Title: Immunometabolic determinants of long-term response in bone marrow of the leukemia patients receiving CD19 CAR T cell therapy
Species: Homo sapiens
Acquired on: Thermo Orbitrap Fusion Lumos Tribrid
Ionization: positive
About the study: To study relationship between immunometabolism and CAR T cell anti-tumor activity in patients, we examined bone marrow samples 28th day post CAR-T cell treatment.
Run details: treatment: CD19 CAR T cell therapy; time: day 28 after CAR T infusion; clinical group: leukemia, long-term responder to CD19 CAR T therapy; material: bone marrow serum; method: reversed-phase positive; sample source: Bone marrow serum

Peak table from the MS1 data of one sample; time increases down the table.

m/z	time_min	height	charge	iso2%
181.9928	5.07	7.6e5	-	-
532.8576	5.10	3.0e6	-	-
532.6571	5.10	2.7e6	-	-
140.9820	5.10	2.6e6	-	-
533.0581	5.10	2.0e6	-	-
130.0079	5.10	1.3e6	-	-
533.2585	5.10	1.2e6	-	-
130.9664	5.10	8.3e5	-	-
217.9596	5.11	1.7e6	-	-
194.1176	5.11	9.3e5	-	-
130.9664	5.14	7.2e5	-	-
173.1285	5.15	1.4e6	1	-
151.0614	5.16	2.4e6	1	-
295.1292	5.17	9.2e5	1	-
485.4224	5.17	8.2e5	-	-
122.0964	5.18	1.1e6	-	-
128.9507	5.19	1.3e6	-	-
138.0550	5.19	8.6e5	-	-
499.2449	5.20	2.7e6	3	-
499.0778	5.20	1.8e6	3	-
599.0930	5.20	1.8e6	-	-
598.6921	5.20	1.4e6	1	-
216.0689	5.20	1.2e6	1	-
599.2935	5.20	8.3e5	-	-
428.0682	5.20	8.0e5	-	-
428.2112	5.20	7.6e5	-	-
598.8925	5.21	1.5e6	-	-
125.9862	5.22	1.5e6	-	-
329.1426	5.22	9.6e5	1	-
186.1125	5.23	1.0e6	1	-
328.1392	5.23	8.5e5	-	-
128.9507	5.24	1.3e6	-	-
167.9770	5.25	4.6e6	-	-
169.0971	5.26	6.9e5	-	-
125.9862	5.29	1.6e6	-	-
290.1601	5.29	1.4e6	1	-
126.1364	5.29	9.7e5	-	-
311.1240	5.30	1.3e6	1	-
170.0811	5.36	3.9e6	1	-
114.0913	5.36	2.7e6	1	-
232.1658	5.36	1.4e6	-	-
209.0897	5.37	4.5e6	1	-
295.0407	5.37	1.4e6	1	-
267.0456	5.37	1.3e6	-	-
286.0249	5.37	8.2e5	-	-
122.0964	5.38	5.9e6	1	-
137.9870	5.38	3.0e6	-	-
160.0968	5.38	6.9e5	-	-
158.0029	5.39	2.6e6	-	-
125.9862	5.41	1.5e6	-	-
130.0079	5.41	1.2e6	1	-
170.1175	5.43	2.3e6	1	-
232.1545	5.44	3.5e6	1	-
204.0866	5.44	2.2e6	1	-
186.0762	5.44	9.4e5	-	-
130.0079	5.48	1.2e6	-	-
126.1364	5.48	1.0e6	1	-
281.1133	5.48	8.8e5	-	-
121.0284	5.49	1.9e6	1	-
196.0605	5.49	8.0e5	-	-
140.9820	5.50	1.8e6	-	-
125.9862	5.51	1.4e6	-	-
130.0079	5.51	1.4e6	-	-
234.0797	5.52	9.3e5	-	-
141.9585	5.53	1.2e6	-	-
122.0964	5.53	1.1e6	-	-
130.9664	5.53	8.0e5	-	-
169.0971	5.55	1.1e6	-	-
220.1181	5.56	1.2e6	-	-
181.0721	5.57	5.6e6	1	-
138.9861	5.57	2.4e6	-	-
157.0835	5.57	1.4e6	-	-
130.0079	5.57	1.2e6	-	-
143.0395	5.57	8.6e5	-	-
312.1305	5.58	9.6e5	-	-
384.1151	5.58	6.9e5	1	-
149.9665	5.61	1.1e6	-	-
195.1227	5.61	5.2e6	1	-
217.1047	5.61	4.2e6	1	-
240.1807	5.61	2.3e6	1	-
173.1285	5.61	1.3e6	1	-
141.9585	5.61	1.0e6	-	-
116.9661	5.61	8.7e5	-	-
302.1965	5.62	2.9e6	1	-
146.1176	5.63	6.0e6	1	5
100.1120	5.63	8.6e5	-	-
251.6076	5.64	7.1e5	-	-
125.9862	5.65	1.5e6	-	-
162.9981	5.66	4.3e6	-	-
138.9860	5.66	2.2e6	-	-
113.9636	5.66	2.2e6	-	-
153.9978	5.66	1.7e6	-	-
130.0079	5.66	1.2e6	-	-
130.9664	5.66	8.3e5	-	-
141.9585	5.68	8.7e5	-	-
243.1830	5.72	3.3e6	2	-
157.0835	5.72	2.7e6	1	-
485.3583	5.72	1.1e6	-	-
124.0757	5.73	1.5e6	-	-
130.0079	5.73	1.1e6	-	-
